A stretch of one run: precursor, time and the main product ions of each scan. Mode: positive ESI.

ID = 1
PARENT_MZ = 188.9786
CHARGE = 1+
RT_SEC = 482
97.991   272
146.071   245
148.087   999
172.087   487

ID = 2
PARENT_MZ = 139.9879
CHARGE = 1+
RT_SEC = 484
57.935   175
74.097   27
98.961   99
116.972   999
139.988   54

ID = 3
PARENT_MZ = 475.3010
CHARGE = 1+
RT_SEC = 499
54.929   20
57.070   265
90.977   130
99.887   25
134.982   139
251.047   794
252.050   38
307.109   609
341.306   32
363.172   999
364.175   126
419.235   156
463.882   30

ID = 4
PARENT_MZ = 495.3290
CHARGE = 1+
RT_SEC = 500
80.030   48
145.934   68
155.032   373
341.305   102
341.399   66
495.329   999

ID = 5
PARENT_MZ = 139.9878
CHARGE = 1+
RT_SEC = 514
57.935   180
74.097   78
98.961   105
116.972   999
139.988   51

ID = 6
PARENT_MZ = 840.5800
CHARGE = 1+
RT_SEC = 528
86.096   347
146.982   145
184.073   999
333.160   36
382.115   40
391.159   36
406.449   43

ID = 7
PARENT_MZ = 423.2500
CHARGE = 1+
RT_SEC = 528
75.025   48
116.972   390
116.985   290
131.000   196
143.000   70
145.016   332
153.022   92
155.037   71
157.017   148
158.995   377
167.036   91
170.995   242
171.032   65
173.011   576
174.990   753
177.006   450
181.052   255
185.011   178
185.047   62
187.026   274
189.005   946
191.021   169
195.068   203
199.027   262
203.021   325
209.084   62
213.042   107
217.038   82
223.100   60
243.090   53
255.089   70
341.199   686
359.209   999
360.211   67
377.219   323
382.225   58

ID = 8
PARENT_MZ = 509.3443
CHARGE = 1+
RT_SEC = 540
50.904   55
90.042   65
122.134   71
133.043   87
169.047   293
313.008   76
361.410   90
509.345   999

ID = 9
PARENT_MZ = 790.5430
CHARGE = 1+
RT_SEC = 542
60.081   39
86.097   125
95.085   38
125.000   60
184.073   999
185.077   134
186.077   44

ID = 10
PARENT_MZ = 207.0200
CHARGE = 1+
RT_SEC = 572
115.964   999
116.972   37
133.975   238
156.991   36
165.991   79
184.002   103

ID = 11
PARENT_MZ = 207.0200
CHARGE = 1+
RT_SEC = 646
115.964   999
133.975   204
156.990   43
165.991   99
184.002   137

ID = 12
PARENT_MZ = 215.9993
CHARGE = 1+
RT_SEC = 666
66.976   53
86.030   53
87.977   999
96.132   70
173.989   402

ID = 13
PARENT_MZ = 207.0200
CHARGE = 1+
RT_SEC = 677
115.964   999
133.975   222
156.990   37
165.991   72
184.001   100

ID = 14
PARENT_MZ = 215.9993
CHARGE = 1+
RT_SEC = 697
78.097   37
87.977   999
173.989   396

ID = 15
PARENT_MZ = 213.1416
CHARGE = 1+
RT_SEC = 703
129.048   249
145.043   321
195.131   193
197.111   54
213.142   999

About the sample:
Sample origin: Mus musculus
Acquired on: Q Exactive
Preparation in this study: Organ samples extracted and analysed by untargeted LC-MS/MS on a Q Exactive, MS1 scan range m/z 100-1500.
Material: lung
Sex: female
Data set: ABX 3D Mouse Plates 22-28
Accession: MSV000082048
